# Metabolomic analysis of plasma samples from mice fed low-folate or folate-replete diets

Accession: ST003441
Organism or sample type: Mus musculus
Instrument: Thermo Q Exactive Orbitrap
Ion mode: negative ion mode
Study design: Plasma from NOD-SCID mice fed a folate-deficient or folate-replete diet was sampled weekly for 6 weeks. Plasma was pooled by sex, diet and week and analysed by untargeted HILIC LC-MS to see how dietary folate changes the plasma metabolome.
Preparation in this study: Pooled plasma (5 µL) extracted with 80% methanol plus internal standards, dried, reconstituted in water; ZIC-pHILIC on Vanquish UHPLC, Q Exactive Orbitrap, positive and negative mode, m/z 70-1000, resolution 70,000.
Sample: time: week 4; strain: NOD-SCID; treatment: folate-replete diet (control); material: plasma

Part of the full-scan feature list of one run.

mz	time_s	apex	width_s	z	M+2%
198.865	741	7.3e4	80	-	-
185.893	741	6.6e4	7	-	-
218.914	741	6.2e4	11	-	-
554.765	741	5.8e4	12	-	-
280.891	741	5.6e4	9	-	-
178.913	741	4.8e4	6	-	-
570.741	741	4.4e4	11	-	-
854.528	741	4.2e4	12	-	-
185.869	741	4.0e4	11	-	-
259.840	741	3.6e4	8	-	-
125.900	742	4.3e5	12	-	-
218.906	742	2.9e5	13	-	-
232.884	742	2.4e5	12	-	-
292.895	742	1.2e5	8	-	-
294.887	742	8.4e4	14	-	-
198.919	742	5.7e4	7	-	-
112.052	742	4.5e4	20	-	-
144.111	742	4.4e4	21	-	-
414.821	742	3.6e4	7	-	-
256.891	742	3.6e4	7	-	-
330.852	742	3.3e4	12	-	-
138.971	743	2.3e5	10	-	-
352.834	743	1.4e5	12	-	-
450.790	743	1.0e5	12	-	-
472.783	743	8.0e4	11	-	-
396.826	743	5.7e4	8	-	-
576.759	743	4.2e4	9	-	-
434.814	744	3.0e5	9	1	24
136.940	744	1.2e5	12	-	-
296.973	744	1.2e5	6	-	-
152.918	744	8.8e4	15	-	-
427.998	744	6.1e4	16	-	-
158.127	744	4.8e4	55	-	-
332.838	744	4.5e4	9	-	-
336.848	744	4.5e4	13	-	-
105.936	746	3.0e5	83	-	-
391.033	746	2.5e5	5	-	-
238.892	746	9.4e4	7	-	-
288.988	747	2.9e5	9	-	-
408.924	747	1.0e5	7	-	-
